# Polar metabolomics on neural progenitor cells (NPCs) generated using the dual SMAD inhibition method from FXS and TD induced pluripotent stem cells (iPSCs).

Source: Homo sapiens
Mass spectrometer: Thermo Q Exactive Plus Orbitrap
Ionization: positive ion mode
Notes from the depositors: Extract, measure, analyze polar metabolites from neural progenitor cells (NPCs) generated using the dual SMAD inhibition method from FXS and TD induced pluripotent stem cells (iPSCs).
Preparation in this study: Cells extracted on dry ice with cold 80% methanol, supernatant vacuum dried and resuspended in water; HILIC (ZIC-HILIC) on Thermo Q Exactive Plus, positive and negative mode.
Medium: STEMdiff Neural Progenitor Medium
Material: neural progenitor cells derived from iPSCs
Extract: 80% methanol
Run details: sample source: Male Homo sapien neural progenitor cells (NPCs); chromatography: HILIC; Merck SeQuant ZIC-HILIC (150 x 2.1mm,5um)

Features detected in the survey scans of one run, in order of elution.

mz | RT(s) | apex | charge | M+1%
380.241 | 376 | 1.1e5 | - | -
383.217 | 376 | 5.3e4 | - | -
153.091 | 376 | 4.9e4 | - | -
168.077 | 378 | 7.5e4 | - | -
120.972 | 378 | 6.8e4 | - | -
194.048 | 379 | 3.7e5 | - | -
96.045 | 379 | 1.1e5 | - | -
159.157 | 379 | 8.2e4 | - | -
200.237 | 379 | 5.7e4 | - | -
220.925 | 379 | 5.2e4 | - | -
160.133 | 379 | 5.1e4 | - | -
339.264 | 380 | 2.0e5 | - | -
284.197 | 380 | 1.7e5 | - | -
126.055 | 380 | 1.6e5 | - | -
118.081 | 380 | 1.1e5 | - | -
147.076 | 380 | 9.2e4 | - | -
362.211 | 380 | 9.1e4 | - | -
212.084 | 380 | 7.4e4 | - | -
137.107 | 380 | 6.6e4 | - | -
164.115 | 380 | 6.3e4 | - | -
238.074 | 380 | 6.0e4 | - | -
200.143 | 380 | 5.4e4 | - | -
267.173 | 380 | 5.0e4 | - | -
159.149 | 380 | 5.0e4 | - | -
78.956 | 380 | 4.5e4 | - | -
182.190 | 380 | 4.5e4 | - | -
211.096 | 380 | 4.4e4 | - | -
81.045 | 382 | 4.4e5 | - | -
244.079 | 382 | 3.7e5 | - | -
129.102 | 382 | 3.0e5 | - | -
220.040 | 382 | 1.0e5 | - | -
124.076 | 382 | 6.4e4 | - | -
297.159 | 382 | 5.2e4 | - | -
177.113 | 382 | 5.2e4 | - | -
122.081 | 383 | 3.6e5 | - | -
130.086 | 383 | 3.0e5 | - | -
221.074 | 383 | 2.0e5 | - | -
202.043 | 383 | 1.6e5 | - | -
356.184 | 383 | 1.6e5 | - | -
288.203 | 383 | 1.2e5 | - | -
257.074 | 383 | 9.5e4 | - | -
234.185 | 383 | 8.5e4 | - | -
301.111 | 383 | 8.4e4 | - | -
407.159 | 383 | 8.1e4 | - | -
238.086 | 383 | 7.9e4 | - | -
175.071 | 383 | 7.8e4 | - | -
196.064 | 383 | 7.4e4 | - | -
151.087 | 383 | 7.3e4 | - | -
286.237 | 383 | 6.7e4 | - | -
263.135 | 383 | 6.5e4 | - | -
215.094 | 383 | 4.6e4 | - | -
228.123 | 383 | 4.4e4 | - | -
142.159 | 383 | 4.2e4 | - | -
162.050 | 385 | 4.3e5 | - | -
217.118 | 385 | 2.2e5 | - | -
166.072 | 385 | 1.7e5 | - | -
154.097 | 385 | 1.4e5 | - | -
362.101 | 385 | 1.3e5 | - | -
257.124 | 385 | 1.3e5 | - | -
108.056 | 385 | 1.2e5 | - | -
320.143 | 385 | 1.1e5 | - | -
135.092 | 385 | 8.9e4 | - | -
102.067 | 385 | 8.9e4 | - | -
137.071 | 385 | 8.7e4 | - | -
105.074 | 385 | 7.5e4 | - | -
212.106 | 385 | 7.4e4 | - | -
188.093 | 385 | 7.4e4 | - | -
193.108 | 385 | 7.4e4 | - | -
408.272 | 385 | 6.9e4 | - | -
96.056 | 385 | 6.5e4 | - | -
142.097 | 385 | 6.1e4 | - | -
106.087 | 385 | 6.0e4 | - | -
205.108 | 385 | 4.4e4 | - | -
260.053 | 385 | 4.2e4 | - | -
364.171 | 386 | 2.3e5 | - | -
222.108 | 386 | 1.7e5 | - | -
298.161 | 386 | 1.1e5 | - | -
109.101 | 386 | 9.6e4 | - | -
134.071 | 386 | 9.5e4 | - | -
131.060 | 386 | 7.5e4 | - | -
261.120 | 386 | 7.1e4 | - | -
354.078 | 386 | 6.3e4 | - | -
133.076 | 386 | 6.1e4 | - | -
169.097 | 386 | 5.9e4 | - | -
237.052 | 386 | 5.3e4 | - | -
260.197 | 386 | 4.9e4 | - | -
277.180 | 386 | 4.7e4 | - | -
106.053 | 386 | 4.2e4 | - | -
132.077 | 386 | 3.9e4 | - | -
162.076 | 388 | 1.7e5 | - | -
142.123 | 388 | 7.9e4 | - | -
400.887 | 388 | 7.7e4 | - | -
428.275 | 388 | 7.2e4 | - | -
118.092 | 388 | 5.9e4 | - | -
328.062 | 388 | 5.5e4 | - | -
285.095 | 388 | 5.1e4 | - | -
168.102 | 388 | 4.7e4 | - | -
531.407 | 388 | 4.6e4 | - | -
192.138 | 389 | 2.0e5 | - | -
99.092 | 389 | 1.7e5 | - | -
